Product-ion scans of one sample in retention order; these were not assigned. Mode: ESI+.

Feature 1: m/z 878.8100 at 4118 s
579.5605 ... 100
578.5931 ... 95
605.5803 ... 50
604.5985 ... 40
577.6097 ... 30
861.8330 ... 27
603.5975 ... 11
550.5372 ... 4
551.5601 ... 4

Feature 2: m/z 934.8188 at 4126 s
652.5753 ... 100
651.5823 ... 90
589.5862 ... 67
917.9205 ... 54
674.5180 ... 46
626.6239 ... 37
650.5371 ... 28
653.6066 ... 23
649.6225 ... 21
675.5871 ... 20
624.6392 ... 19
625.5726 ... 16
629.6059 ... 16
654.6241 ... 14
678.6647 ... 13
630.6060 ... 13
635.6021 ... 13
282.9857 ... 11
677.6622 ... 11
623.4737 ... 10
648.7603 ... 7
286.9570 ... 6
598.5436 ... 5
673.6133 ... 5
916.9367 ... 5
676.6204 ... 5
604.6573 ... 5
628.6160 ... 5

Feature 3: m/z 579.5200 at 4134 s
266.2144 ... 100
265.2181 ... 73
239.1917 ... 65
240.1943 ... 49
267.2139 ... 43
322.2592 ... 23
248.2162 ... 22
314.2715 ... 17
247.2154 ... 16
241.1909 ... 15
505.5637 ... 15
321.2658 ... 13
151.0792 ... 12
249.2180 ... 12
504.4943 ... 10
137.1150 ... 10
149.0739 ... 9
323.2605 ... 9
315.2697 ... 9
135.0651 ... 9
313.3159 ... 8
165.1016 ... 8
123.0525 ... 8
221.1771 ... 7
136.1456 ... 7
570.9685 ... 6
222.2119 ... 5
150.1758 ... 5

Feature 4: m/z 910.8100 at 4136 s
650.5731 ... 100
626.5501 ... 30
628.6134 ... 26
627.5926 ... 22
283.0014 ... 21
580.5974 ... 18
892.8138 ... 17
654.6140 ... 16
649.5884 ... 16
893.8398 ... 14
653.6376 ... 12
625.5656 ... 12
579.6401 ... 12
313.2043 ... 10
651.5808 ... 9
565.5775 ... 7
564.6465 ... 6
314.2715 ... 6
369.3024 ... 5
605.6459 ... 4
606.6297 ... 4
283.9455 ... 4
370.3653 ... 3

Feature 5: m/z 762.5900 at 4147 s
184.0043 ... 100
577.5183 ... 30
185.0143 ... 24
186.0119 ... 10
621.6604 ... 4
378.3138 ... 3

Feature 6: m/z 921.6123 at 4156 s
547.5648 ... 100
529.5626 ... 76
639.5405 ... 26
339.9523 ... 11
625.5295 ... 11
904.6044 ... 10
903.7897 ... 5
653.6028 ... 4
548.2849 ... 3
617.6932 ... 3

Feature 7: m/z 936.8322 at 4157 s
936.8228 ... 100
919.7980 ... 87
676.6079 ... 37
589.6738 ... 21
652.5828 ... 13
637.6248 ... 11
654.6321 ... 11
651.6027 ... 11
653.5370 ... 10
677.6889 ... 9
591.5328 ... 8
918.5765 ... 8
283.0294 ... 8
606.6396 ... 7
675.6173 ... 7
628.6533 ... 6
605.6469 ... 5
655.6232 ... 4
680.5775 ... 3
629.6808 ... 3
901.6787 ... 3
607.6420 ... 3

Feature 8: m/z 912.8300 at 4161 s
628.5435 ... 100
894.8120 ... 79
652.5449 ... 79
895.9266 ... 67
627.6043 ... 38
630.5451 ... 38
656.6327 ... 24
282.9356 ... 19
629.5473 ... 14
565.6028 ... 14
651.6214 ... 13
564.6815 ... 12
631.5112 ... 12
606.6140 ... 12
655.6301 ... 10
289.2691 ... 10
605.6054 ... 8
554.5225 ... 8
585.6033 ... 7
563.4976 ... 7
814.7916 ... 7
553.5600 ... 7
613.5325 ... 6
572.6479 ... 6
612.6330 ... 6
571.5530 ... 6
632.4671 ... 5
610.6131 ... 5

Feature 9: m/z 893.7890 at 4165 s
563.5698 ... 100
611.5583 ... 49
651.5493 ... 25
653.5838 ... 16
313.2144 ... 15
593.5704 ... 11
637.5711 ... 8
875.8061 ... 8
594.5762 ... 8
592.5570 ... 6
579.5515 ... 6
876.8076 ... 6
619.5723 ... 5
369.2512 ... 5
620.6691 ... 4
580.5506 ... 4
606.5637 ... 3

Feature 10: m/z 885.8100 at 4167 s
868.8187 ... 100
538.5381 ... 31
537.5562 ... 21
612.5735 ... 16
601.5507 ... 9
564.5564 ... 9
611.5788 ... 8
867.8358 ... 7
626.5641 ... 7
603.5626 ... 6
625.5659 ... 6
629.5958 ... 5
563.5406 ... 5
628.5711 ... 4

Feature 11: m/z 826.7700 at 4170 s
553.5156 ... 100
552.5633 ... 96
551.5859 ... 31
524.5303 ... 13
525.5277 ... 12
581.5564 ... 12
580.5695 ... 10
523.5286 ... 5
554.1921 ... 4
627.5792 ... 3

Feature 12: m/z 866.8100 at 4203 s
593.5685 ... 100
592.5646 ... 86
565.5428 ... 73
567.5573 ... 72
579.5522 ... 68
566.5621 ... 67
578.5613 ... 55
564.5523 ... 49
581.5617 ... 44
866.8050 ... 42
580.6299 ... 36
849.8097 ... 26
591.5699 ... 20
577.5412 ... 19
553.5580 ... 16
552.5854 ... 13
563.5959 ... 11
551.5847 ... 10
607.5809 ... 10
595.6733 ... 9
594.6317 ... 6
606.6436 ... 6
782.6661 ... 4
537.6002 ... 4
848.4841 ... 4

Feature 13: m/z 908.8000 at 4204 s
607.5932 ... 100
608.5875 ... 96
606.5958 ... 64
609.6108 ... 62
891.8200 ... 59
605.5978 ... 42
578.6003 ... 39
580.5783 ... 36
579.5635 ... 35
635.6631 ... 27
627.5782 ... 26
634.5975 ... 23
623.5860 ... 19
625.5708 ... 19
633.7079 ... 18
577.6302 ... 18
581.5950 ... 17
651.6568 ... 15
626.6077 ... 14
890.5479 ... 13
649.6166 ... 12
599.5984 ... 10
648.5822 ... 10
653.6542 ... 9
604.6328 ... 9
632.6465 ... 6
652.6248 ... 6
282.9905 ... 4

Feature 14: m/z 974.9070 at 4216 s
974.9014 ... 100
957.9840 ... 21
690.3970 ... 14
957.1503 ... 14
703.9980 ... 12
499.5458 ... 11
641.5857 ... 11
691.6312 ... 10
605.4127 ... 9
782.0599 ... 9
705.6554 ... 8
835.0806 ... 7
913.7032 ... 7
676.5431 ... 6
838.7905 ... 6
843.5786 ... 6
718.6490 ... 6
940.8276 ... 6
693.8942 ... 5
340.0890 ... 5
692.5038 ... 5
840.0392 ... 5
668.7410 ... 5
684.7510 ... 5
735.5751 ... 5
655.6848 ... 4
958.7057 ... 4
597.7555 ... 4

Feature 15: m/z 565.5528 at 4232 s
565.5497 ... 100
309.2993 ... 42
281.2525 ... 38
253.1881 ... 34
239.1557 ... 27
225.1378 ... 18
297.2759 ... 17
169.1537 ... 17
155.0676 ... 16
547.5987 ... 16
291.2818 ... 14
325.3090 ... 12
141.1008 ... 10
183.1230 ... 10
263.2899 ... 9
127.0522 ... 9
197.2462 ... 7
267.2375 ... 7
548.4639 ... 7
123.0237 ... 6
341.3233 ... 5
353.3444 ... 5
137.1056 ... 5
165.1693 ... 5
211.2080 ... 4
221.2248 ... 4
151.0697 ... 3
113.1313 ... 3

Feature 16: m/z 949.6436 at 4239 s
575.6129 ... 100
557.6235 ... 89
339.9641 ... 10
932.7816 ... 8
667.6707 ... 8
639.4402 ... 3
932.0594 ... 3

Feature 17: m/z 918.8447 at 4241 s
619.6008 ... 100
605.5982 ... 73
617.5831 ... 62
918.8377 ... 58
591.5761 ... 47
901.8655 ... 41
645.6343 ... 37
577.5635 ... 29
631.6157 ... 19
603.5968 ... 13
633.5851 ... 9
563.5175 ... 7
620.3071 ... 5
673.7249 ... 3
647.6330 ... 3

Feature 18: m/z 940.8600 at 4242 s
923.9460 ... 100
922.9353 ... 24
656.6794 ... 16
593.6521 ... 16
659.7053 ... 14
658.9615 ... 11
592.7465 ... 10
591.6080 ... 10
655.6431 ... 9
653.5522 ... 8
641.6266 ... 8
613.5807 ... 8
685.7040 ... 6
684.7210 ... 6
640.7612 ... 5
639.5278 ... 5
828.8016 ... 5
628.6484 ... 4
351.3576 ... 4
590.8952 ... 4
582.5536 ... 4
600.6422 ... 3
611.4124 ... 3
657.4779 ... 3

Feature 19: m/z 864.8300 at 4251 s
591.5809 ... 100
565.5486 ... 79
577.5325 ... 51
847.8085 ... 44
563.5983 ... 34
579.5723 ... 25
590.5606 ... 16
564.6265 ... 15
605.5652 ... 10
551.4623 ... 10
589.6091 ... 6
593.6122 ... 6
578.5807 ... 5
535.8746 ... 4
846.5809 ... 4
592.5953 ... 4
782.7083 ... 3
463.2363 ... 3

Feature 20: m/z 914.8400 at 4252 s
897.8881 ... 100
896.8903 ... 85
632.6266 ... 43
629.7072 ... 42
630.6533 ... 36
282.9756 ... 32
565.6163 ... 30
659.5862 ... 29
654.5870 ... 27
566.6844 ... 26
631.6656 ... 24
289.2864 ... 22
587.6204 ... 20
593.3754 ... 19
652.6681 ... 18
567.6401 ... 17
617.6648 ... 16
655.4754 ... 14
608.6669 ... 13
633.3988 ... 12
658.5701 ... 12
729.9633 ... 11
880.0100 ... 10
607.6472 ... 10
830.7095 ... 10
579.8176 ... 10
346.2932 ... 9
602.5193 ... 8

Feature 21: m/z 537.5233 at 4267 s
281.1956 ... 100
520.0923 ... 89
225.1654 ... 36
297.2367 ... 30
263.2334 ... 25
504.1212 ... 24
521.1636 ... 22
155.1347 ... 20
141.1519 ... 18
169.2106 ... 16
127.0858 ... 14
183.1172 ... 11
282.0669 ... 11
239.1867 ... 10
505.1221 ... 9
113.1345 ... 7
309.3206 ... 7
99.1102 ... 6
123.0951 ... 6
257.2061 ... 6
253.2262 ... 4
151.0992 ... 4
165.1011 ... 4
299.2763 ... 3
518.7441 ... 3
291.3350 ... 3
221.2088 ... 3

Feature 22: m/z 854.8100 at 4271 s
581.5702 ... 100
580.5869 ... 92
552.5396 ... 72
553.5174 ... 68
579.5827 ... 27
551.5464 ... 23
609.6218 ... 4
554.1279 ... 3

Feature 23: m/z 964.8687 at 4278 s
964.8808 ... 100
682.6295 ... 23
619.7225 ... 21
947.8392 ... 14
681.6050 ... 12
626.6633 ... 11
708.7179 ... 6
654.6709 ... 6
625.5988 ... 5
600.5715 ... 4
710.6713 ... 4
598.5861 ... 3
680.7042 ... 3
597.5922 ... 3
679.6759 ... 3
599.5688 ... 3
653.5877 ... 3
683.6965 ... 2
707.6085 ... 2
660.7238 ... 2
709.7173 ... 2
627.5870 ... 1
604.5844 ... 1
691.7275 ... 1
631.6347 ... 1
628.6318 ... 1
659.7465 ... 1
617.6432 ... 1

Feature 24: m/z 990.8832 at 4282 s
645.6507 ... 100
973.9357 ... 82
708.7300 ... 22
707.6775 ... 15
624.6087 ... 14
709.7093 ... 13
691.7184 ... 12
623.6180 ... 11
651.6091 ... 9
680.6124 ... 7
719.7698 ... 7
972.8312 ... 7
650.5067 ... 7
626.6085 ... 5
734.7668 ... 5
733.7025 ... 5
705.6948 ... 5
892.1961 ... 5
604.2172 ... 5
625.6232 ... 4
654.5564 ... 4
682.7016 ... 4
635.5373 ... 4
681.6425 ... 3
706.6344 ... 3
901.7784 ... 3
690.7435 ... 3
710.7136 ... 3

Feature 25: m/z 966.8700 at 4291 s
949.9527 ... 100
621.7505 ... 28
620.6473 ... 27
681.6769 ... 12
881.7223 ... 10
949.0433 ... 9
628.5488 ... 7
635.7453 ... 6
314.2757 ... 6
710.7661 ... 6
619.7817 ... 6
709.6290 ... 6
609.7575 ... 5
627.7456 ... 5
665.6772 ... 5
682.7829 ... 5
667.6660 ... 5
636.6665 ... 4
693.8272 ... 4
654.6912 ... 4
625.5255 ... 4
651.7637 ... 4
645.6285 ... 3

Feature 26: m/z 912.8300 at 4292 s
628.5389 ... 100
656.5983 ... 58
627.5657 ... 51
630.5444 ... 26
655.6431 ... 21
629.5959 ... 20
652.6018 ... 19
602.5228 ... 18
601.5379 ... 12
606.6160 ... 10
600.4838 ... 9
574.5195 ... 7
684.6567 ... 7
895.8068 ... 7
282.9541 ... 7
573.5752 ... 6
634.6104 ... 5
894.8096 ... 5
651.6553 ... 5
605.6550 ... 5
599.4984 ... 4
578.7183 ... 4
608.6628 ... 4

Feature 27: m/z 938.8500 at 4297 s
656.6024 ... 100
655.6417 ... 62
654.5421 ... 50
626.6805 ... 48
593.5953 ... 47
628.5529 ... 40
921.9815 ... 39
653.6727 ... 39
625.5626 ... 22
682.5582 ... 21
627.6016 ... 17
600.5443 ... 14
681.6738 ... 11
678.6196 ... 11
657.6597 ... 11
599.6423 ... 10
684.6586 ... 9
572.5123 ... 8
598.5610 ... 7
634.6323 ... 6
283.0183 ... 5
571.6390 ... 5
603.7332 ... 4
661.7164 ... 4
658.7712 ... 4
591.5444 ... 4
574.6005 ... 4
637.6796 ... 4

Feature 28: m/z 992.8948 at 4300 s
975.9245 ... 100
645.6299 ... 27
693.7726 ... 13
663.7247 ... 6
974.8998 ... 6
721.8207 ... 5
646.6921 ... 3

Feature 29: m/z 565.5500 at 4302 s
309.2637 ... 100
281.2143 ... 60
169.1069 ... 54
253.2140 ... 51
141.1435 ... 33
291.2271 ... 31
297.2482 ... 30
183.1766 ... 30
225.1752 ... 28
548.4592 ... 27
239.2355 ... 24
155.1797 ... 24
113.0606 ... 20
325.3419 ... 19
547.5742 ... 19
197.2235 ... 19
127.1363 ... 15
263.2538 ... 14
353.3718 ... 12
341.3902 ... 11
327.3687 ... 10
151.1700 ... 9
257.2846 ... 9
123.0822 ... 7
125.1374 ... 7
299.3587 ... 7
211.1222 ... 7
179.2036 ... 6

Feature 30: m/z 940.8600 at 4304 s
924.0754 ... 100
594.5833 ... 60
923.4541 ... 56
591.6406 ... 45
595.7130 ... 39
855.8383 ... 20
628.6395 ... 16
654.7533 ... 15
639.5236 ... 12
659.4987 ... 11
904.8368 ... 10
593.6564 ... 9
679.6219 ... 9
638.5981 ... 8
906.0004 ... 8
662.6340 ... 8
605.8314 ... 8
657.6973 ... 8
653.9263 ... 7
655.8984 ... 7
667.8640 ... 7
630.8225 ... 7
683.6009 ... 6
800.0784 ... 6
914.2990 ... 6
680.6959 ... 5
613.7123 ... 5
641.7717 ... 5

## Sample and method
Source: Homo sapiens
Instrument: LTQ Orbitrap Velos
Preparation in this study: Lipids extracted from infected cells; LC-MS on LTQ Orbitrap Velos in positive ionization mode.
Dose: MOI 5
Time: 36 h post-infection
Treatment: icSARS-CoV infection
Method: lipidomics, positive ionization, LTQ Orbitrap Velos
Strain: 2B4
Material: cells
Project: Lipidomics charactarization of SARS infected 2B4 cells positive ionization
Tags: proteomics
